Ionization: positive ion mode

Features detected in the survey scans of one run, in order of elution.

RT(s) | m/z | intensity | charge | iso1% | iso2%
820 | 101.075 | 3.5e1 | - | - | -
820 | 110.021 | 5.6e1 | - | - | -
820 | 154.975 | 5.1e1 | - | - | -
820 | 115.976 | 1.8e1 | - | - | -
820 | 114.018 | 1.3e1 | - | - | -
820 | 453.810 | 6.1e0 | - | - | -
821 | 109.533 | 4.4e0 | - | - | -
822 | 139.993 | 5.9e1 | - | - | -
822 | 243.868 | 1.3e1 | - | - | -
822 | 473.342 | 9.1e0 | - | - | -
822 | 111.855 | 6.1e0 | - | - | -
822 | 114.010 | 8.1e0 | - | - | -
823 | 165.993 | 2.9e1 | - | - | -
823 | 454.463 | 8.1e0 | - | - | -
823 | 108.964 | 7.1e0 | - | - | -
823 | 633.474 | 7.1e0 | - | - | -
823 | 156.984 | 1.1e1 | - | - | -
823 | 166.970 | 8.0e0 | - | - | -
824 | 185.999 | 2.2e1 | - | - | -
824 | 619.434 | 5.5e0 | - | - | -
824 | 143.965 | 7.3e1 | - | - | -
825 | 100.019 | 1.8e1 | - | - | -
825 | 140.952 | 1.2e1 | - | - | -
825 | 575.411 | 9.1e0 | - | - | -
825 | 400.388 | 6.7e0 | - | - | -
827 | 186.986 | 9.1e1 | - | - | -
827 | 101.075 | 3.9e1 | - | - | -
827 | 156.977 | 7.1e0 | - | - | -
827 | 154.971 | 5.6e1 | - | - | -
827 | 112.090 | 6.1e0 | - | - | -
828 | 140.961 | 1.7e1 | - | - | -
828 | 102.513 | 5.1e0 | - | - | -
829 | 142.992 | 2.0e1 | - | - | -
829 | 143.967 | 6.6e1 | - | - | -
829 | 196.014 | 1.9e1 | - | - | -
829 | 149.972 | 1.6e1 | - | - | -
829 | 125.965 | 1.3e1 | - | - | -
830 | 564.579 | 1.4e1 | - | - | -
830 | 109.521 | 5.1e0 | - | - | -
830 | 648.713 | 9.3e0 | - | - | -
